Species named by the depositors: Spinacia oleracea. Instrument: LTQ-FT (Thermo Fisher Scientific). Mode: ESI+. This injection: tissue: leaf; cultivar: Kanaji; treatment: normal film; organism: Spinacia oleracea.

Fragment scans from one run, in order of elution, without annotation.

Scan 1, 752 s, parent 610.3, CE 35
174.2	3
192.2	3
195.2	20
196.1	2
224.3	2
236.3	10
336.2	3
348.2	2
365.2	13
366.3	5
368.2	10
369.2	3
380.3	2
397.2	100
398.2	24
434.3	2
436.2	9
437.2	2
448.2	92
449.2	22
577.2	23
578.3	9
592.3	2

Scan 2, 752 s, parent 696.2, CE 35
211.1	45
228.5	19
255.1	59
269.2	16
278.3	6
287.3	12
296.3	21
305.7	6
306.8	57
307.4	6
315.0	9
324.0	6
342.1	13
351.3	26
364.9	64
372.2	9
444.2	14
451.4	36
452.6	9
503.6	22
524.3	13
580.2	13
660.1	12
678.1	100
679.3	8
684.3	25
686.3	46

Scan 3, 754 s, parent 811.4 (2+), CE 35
308.3	3
439.2	2
456.1	2
611.3	2
665.7	12
666.5	17
671.3	2
680.0	67
681.0	18
722.4	10
723.1	12
727.8	9
728.6	4
736.6	100
737.4	26
788.1	16
789.1	4
793.5	13
794.4	4
994.4	6
995.5	4
1065.5	10
1066.4	6
1136.6	2
1164.4	21
1165.5	17
1166.5	4
1221.5	10
1222.5	8
1223.5	4

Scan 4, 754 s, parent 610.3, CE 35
174.2	3
192.2	2
195.2	15
224.1	3
236.2	8
336.2	3
337.1	2
348.2	2
365.3	15
366.3	4
368.2	11
369.2	4
397.2	94
398.2	26
413.3	2
434.2	3
436.2	14
448.2	100
449.2	21
577.2	21
578.3	8
591.2	2
592.3	2

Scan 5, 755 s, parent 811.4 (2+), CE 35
308.2	3
421.2	2
456.3	2
666.1	25
666.9	4
680.1	73
680.9	10
722.6	20
723.4	4
727.6	6
736.6	100
737.4	20
787.7	9
788.5	11
793.1	10
794.0	5
994.4	5
995.5	3
1065.4	10
1066.3	5
1164.5	23
1165.5	15
1166.5	5
1221.5	11
1222.5	10
1223.5	3

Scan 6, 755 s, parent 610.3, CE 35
174.1	3
192.1	3
195.1	18
224.2	3
236.2	9
336.3	3
348.2	3
365.2	13
366.3	4
368.2	11
369.3	2
397.2	94
398.3	24
434.1	4
436.2	11
437.3	3
448.2	100
449.2	23
577.3	24
578.2	7
592.2	2

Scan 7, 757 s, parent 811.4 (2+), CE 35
308.1	5
538.2	3
611.5	3
657.9	4
666.1	32
666.9	6
671.1	3
680.0	100
681.0	14
722.6	23
723.6	4
727.7	9
728.5	3
736.3	60
736.9	96
737.9	5
780.2	3
788.1	21
789.0	5
792.6	5
793.5	12
994.3	6
995.4	4
1065.4	12
1066.4	9
1164.4	26
1165.5	18
1166.5	6
1221.5	15
1222.5	12
1223.4	5

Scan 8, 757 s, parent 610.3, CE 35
174.2	3
192.2	2
195.1	16
224.1	3
236.1	10
336.2	3
348.1	2
365.3	14
366.2	5
368.3	10
369.3	2
380.3	2
397.2	96
398.2	24
404.2	2
434.1	2
436.1	14
437.2	2
448.2	100
449.3	24
577.2	25
578.3	10
591.3	3
592.2	3

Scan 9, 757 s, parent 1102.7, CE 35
339.1	8
340.2	6
391.2	3
457.4	3
485.2	11
486.4	19
504.3	6
514.3	3
537.2	4
599.4	3
607.3	6
608.4	6
632.9	4
647.2	18
648.3	18
665.2	44
666.3	100
747.0	2
818.3	2
834.3	2
860.4	2
892.1	10
893.3	6
931.5	2
971.3	4
989.5	6
1044.3	27
1074.6	3
1084.5	38

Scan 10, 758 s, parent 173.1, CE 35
57.5	5
70.3	5
77.1	23
90.5	10
100.5	25
104.2	13
113.2	30
115.1	6
117.2	11
119.2	15
127.2	19
130.6	7
131.3	47
132.1	100
137.7	9
142.9	4
144.7	16
145.3	26
155.1	79
156.3	18
163.9	49
164.5	14

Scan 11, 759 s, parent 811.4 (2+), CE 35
308.2	4
626.4	2
666.2	22
667.0	9
671.4	5
679.7	16
680.3	65
681.0	22
682.2	3
722.8	27
723.6	3
727.4	3
728.2	9
736.7	100
737.5	35
780.5	2
788.3	22
789.0	11
793.8	10
794.4	3
994.4	4
995.4	7
1065.4	7
1066.4	12
1067.5	5
1136.5	3
1164.4	14
1165.4	26
1166.5	4
1221.5	7
1222.4	13
1223.5	4
1359.6	2

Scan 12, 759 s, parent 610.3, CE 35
174.2	3
192.2	3
195.2	20
224.1	2
236.1	9
336.2	3
365.3	13
366.3	4
368.2	11
369.3	3
397.2	97
398.3	26
413.2	2
434.3	3
436.1	13
437.2	2
448.2	100
449.3	28
577.3	21
578.3	8
591.2	2
592.2	3

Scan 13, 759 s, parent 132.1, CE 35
86.1	100

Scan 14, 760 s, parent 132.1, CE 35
86.2	100

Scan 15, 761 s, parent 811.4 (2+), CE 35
308.3	2
666.1	21
667.0	3
679.8	19
680.5	39
713.8	2
722.7	11
723.6	5
727.7	3
728.4	2
736.7	100
737.9	3
788.2	15
789.1	2
793.1	6
794.0	5
994.4	3
995.4	3
1065.4	6
1066.5	6
1164.5	14
1165.5	14
1166.5	5
1221.5	7
1222.5	8
1223.6	2

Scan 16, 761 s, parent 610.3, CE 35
174.2	3
192.2	2
195.1	18
196.2	2
224.3	3
236.2	9
336.2	3
348.2	2
365.2	14
366.4	5
368.2	12
369.3	2
380.1	2
397.2	98
398.2	22
434.2	3
436.3	12
437.3	3
448.2	100
449.2	25
577.2	24
578.3	9
591.3	2
592.3	3

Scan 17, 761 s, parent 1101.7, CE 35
339.3	13
340.2	5
357.2	4
373.2	2
392.1	2
456.1	3
485.4	11
486.3	12
504.3	3
505.5	3
536.4	3
599.4	3
607.4	11
608.3	9
619.3	3
633.3	5
638.1	3
646.7	3
647.4	25
648.3	24
665.4	80
666.3	100
746.3	3
779.3	3
834.4	8
835.4	6
860.2	3
873.5	4
876.4	3
892.5	11
893.5	8
971.0	4
989.5	9
1044.3	37
1083.9	5
1084.7	46

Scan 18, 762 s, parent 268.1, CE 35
136.1	100

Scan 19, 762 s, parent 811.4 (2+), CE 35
290.3	3
308.3	3
421.3	3
439.3	3
456.2	3
626.3	2
665.8	16
666.4	24
671.7	3
679.7	47
680.4	62
681.4	4
722.7	24
723.4	7
727.7	8
728.6	3
736.3	74
737.0	100
737.9	3
787.8	7
788.4	13
789.1	4
793.1	9
793.8	6
994.3	9
995.4	4
1065.4	13
1066.4	10
1067.4	2
1164.5	25
1165.5	19
1166.5	7
1221.5	12
1222.5	12
1223.5	5
1358.6	2

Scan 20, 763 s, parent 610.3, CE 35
174.2	4
195.2	16
224.1	2
236.3	10
336.1	3
337.2	2
348.2	3
365.2	15
366.2	5
368.2	12
369.1	2
397.2	97
398.3	29
404.3	2
434.2	2
436.1	14
437.3	2
448.2	100
449.2	27
577.2	23
578.3	10
591.2	2
592.3	4

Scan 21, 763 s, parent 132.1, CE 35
86.1	100

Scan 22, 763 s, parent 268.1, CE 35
136.1	100

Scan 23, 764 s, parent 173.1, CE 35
79.1	3
86.0	6
87.0	6
88.2	4
90.0	3
100.3	4
104.3	55
113.1	8
127.3	7
131.0	7
132.0	100
141.2	3
145.2	11
152.1	17
155.1	54
156.1	28
157.3	8

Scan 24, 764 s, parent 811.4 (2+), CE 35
308.2	3
538.3	2
666.1	20
667.0	4
680.0	69
680.9	10
722.7	16
723.5	3
727.8	7
728.6	2
736.6	100
737.5	19
787.7	6
788.5	12
793.2	5
794.0	5
994.3	5
995.5	3
1065.4	8
1066.4	5
1164.5	18
1165.5	13
1166.5	5
1221.5	8
1222.4	8
1223.5	3

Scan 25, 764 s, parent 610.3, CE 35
174.1	3
192.2	3
195.1	18
224.2	2
236.1	10
336.2	3
348.2	2
365.2	13
366.2	4
368.2	11
369.2	2
397.2	95
398.2	21
413.1	2
434.1	3
436.1	13
437.2	3
448.2	100
449.3	20
577.2	23
578.2	8
591.2	2
592.2	3

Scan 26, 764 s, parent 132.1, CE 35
86.1	100

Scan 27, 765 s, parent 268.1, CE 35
136.1	100

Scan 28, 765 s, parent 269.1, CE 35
136.2	100
137.1	5

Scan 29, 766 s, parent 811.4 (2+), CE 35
308.2	5
421.3	2
456.2	3
538.1	2
555.3	3
657.5	3
666.1	33
666.9	6
671.2	3
671.9	3
679.8	63
680.5	66
681.4	5
722.7	29
723.5	4
727.7	9
728.6	4
736.3	83
737.0	100
737.9	4
764.1	2
779.9	3
788.1	22
789.0	5
793.2	16
794.0	5
994.4	6
995.4	5
1065.4	15
1066.4	12
1164.5	29
1165.4	26
1166.5	6
1221.5	17
1222.6	11
1223.5	5

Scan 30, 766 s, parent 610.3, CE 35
174.1	4
192.1	3
195.1	18
224.2	3
236.2	9
336.1	3
348.2	3
365.2	15
366.2	5
368.1	13
369.3	2
380.3	2
397.2	100
398.3	26
404.3	3
434.2	2
436.1	15
437.2	3
448.2	98
449.3	25
577.2	24
578.2	10
592.2	3

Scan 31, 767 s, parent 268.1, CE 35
136.1	100

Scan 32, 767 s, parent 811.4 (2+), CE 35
308.2	2
666.1	26
667.0	4
680.0	66
680.9	14
722.7	20
723.5	3
727.7	5
728.4	4
736.6	100
737.4	17
788.2	14
788.9	3
793.0	6
793.8	4
994.4	4
995.5	3
1065.4	8
1066.4	6
1164.4	19
1165.5	16
1166.4	5
1221.4	9
1222.5	7
1223.4	2

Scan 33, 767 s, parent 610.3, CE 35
174.2	4
192.2	2
195.1	16
196.2	3
224.1	3
236.1	9
336.2	3
348.2	3
365.2	14
366.3	5
368.2	13
369.2	3
397.2	98
398.3	27
413.2	2
434.2	3
436.2	13
437.2	3
448.2	100
449.2	24
577.2	22
578.2	7
591.2	3
592.1	4

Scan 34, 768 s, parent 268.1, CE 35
136.1	100

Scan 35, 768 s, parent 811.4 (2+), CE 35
308.3	3
538.1	2
666.1	24
666.9	4
671.2	2
679.7	29
680.5	49
681.5	6
722.6	20
723.5	4
727.9	10
736.6	100
737.4	22
779.7	2
788.1	15
788.9	3
793.2	7
794.2	5
994.5	5
995.4	3
1065.4	7
1066.5	7
1067.5	2
1164.5	22
1165.5	13
1166.5	4
1221.5	10
1222.6	8
1223.6	4

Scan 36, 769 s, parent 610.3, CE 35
174.1	4
195.1	17
224.1	3
236.2	9
336.3	3
365.2	14
366.3	4
368.3	10
369.2	2
397.2	93
398.3	25
434.2	3
436.1	14
437.2	3
448.2	100
449.1	23
577.2	23
578.3	7
591.2	2
592.2	2

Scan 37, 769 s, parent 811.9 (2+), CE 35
308.3	3
439.2	2
666.3	23
667.1	9
671.5	2
680.2	65
681.0	34
682.3	2
722.8	14
723.4	9
724.1	2
728.2	7
736.4	25
737.1	100
737.9	12
780.6	2
788.6	19
789.5	2
793.6	11
794.4	4
994.5	4
995.4	4
1065.5	8
1066.5	10
1067.5	4
1164.5	13
1165.5	23
1166.5	12
1167.5	2
1221.6	6
1222.5	11
1223.5	5

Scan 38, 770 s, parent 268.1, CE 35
136.1	100

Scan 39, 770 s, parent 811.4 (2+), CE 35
308.2	3
666.1	23
666.9	4
680.1	68
680.9	9
722.4	8
723.0	12
727.7	5
728.5	2
736.6	100
737.4	15
787.8	9
788.6	11
793.1	7
793.9	5
994.4	5
995.4	3
1065.4	9
1066.4	6
1164.5	20
1165.5	13
1166.5	4
1221.5	10
1222.5	8
1223.6	2

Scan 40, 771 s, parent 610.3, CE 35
174.2	4
192.2	2
195.2	18
224.1	3
236.2	10
336.3	2
365.2	14
366.2	5
368.2	11
369.3	3
380.2	2
397.2	99
398.2	25
413.2	2
434.2	2
436.1	12
437.2	2
448.2	100
449.2	25
577.2	23
578.3	9
591.3	3
592.3	3
